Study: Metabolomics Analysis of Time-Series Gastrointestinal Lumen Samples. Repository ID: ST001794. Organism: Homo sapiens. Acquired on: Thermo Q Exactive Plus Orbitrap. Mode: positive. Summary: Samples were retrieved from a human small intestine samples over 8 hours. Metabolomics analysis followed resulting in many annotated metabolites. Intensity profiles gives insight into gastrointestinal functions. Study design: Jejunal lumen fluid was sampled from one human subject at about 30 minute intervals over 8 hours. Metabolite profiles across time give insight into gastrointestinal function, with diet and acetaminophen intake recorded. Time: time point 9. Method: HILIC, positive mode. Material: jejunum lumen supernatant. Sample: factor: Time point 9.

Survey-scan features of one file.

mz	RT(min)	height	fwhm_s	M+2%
431.3853	2.30	6.7e5	81	-
426.3223	2.30	6.3e5	6	-
102.1280	2.30	1.2e6	1	-
198.1772	2.30	2.2e5	2	-
72.0809	2.30	1.9e5	4	-
214.0337	2.31	5.7e5	6	-
86.0602	2.31	7.5e5	1	-
88.1123	2.32	8.2e5	4	-
369.1190	2.32	2.0e5	11	-
346.1981	2.33	5.5e5	4	-
146.0816	2.33	5.4e5	4	-
449.0759	2.33	5.3e5	6	-
235.1809	2.33	4.6e5	3	-
86.0602	2.34	8.3e5	3	-
163.0393	2.34	1.9e5	8	-
60.0447	2.35	8.8e5	6	-
283.1295	2.35	2.2e5	12	-
158.1908	2.36	2.4e5	2	-
583.2565	2.37	8.0e5	9	-
214.1488	2.37	5.3e5	4	-
102.1280	2.38	1.2e6	4	-
61.0400	2.38	4.6e5	2	-
584.2598	2.39	3.2e5	11	-
74.0966	2.40	1.9e6	8	-
135.1019	2.40	7.7e5	19	-
396.1124	2.40	4.3e5	6	-
160.0972	2.40	3.3e5	5	-
79.0214	2.40	2.9e5	18	-
89.0599	2.40	2.1e5	21	-
473.2449	2.41	2.6e5	6	-
60.0447	2.41	8.4e5	1	-
214.1456	2.42	5.4e5	4	-
214.0367	2.42	2.7e5	2	-
142.0041	2.43	2.3e5	4	-
61.0400	2.43	4.7e5	3	-
226.1082	2.44	3.3e5	10	-
214.0319	2.46	5.5e5	6	-
61.0400	2.46	4.7e5	3	-
60.0447	2.46	8.3e5	5	-
174.1857	2.47	4.7e5	3	-
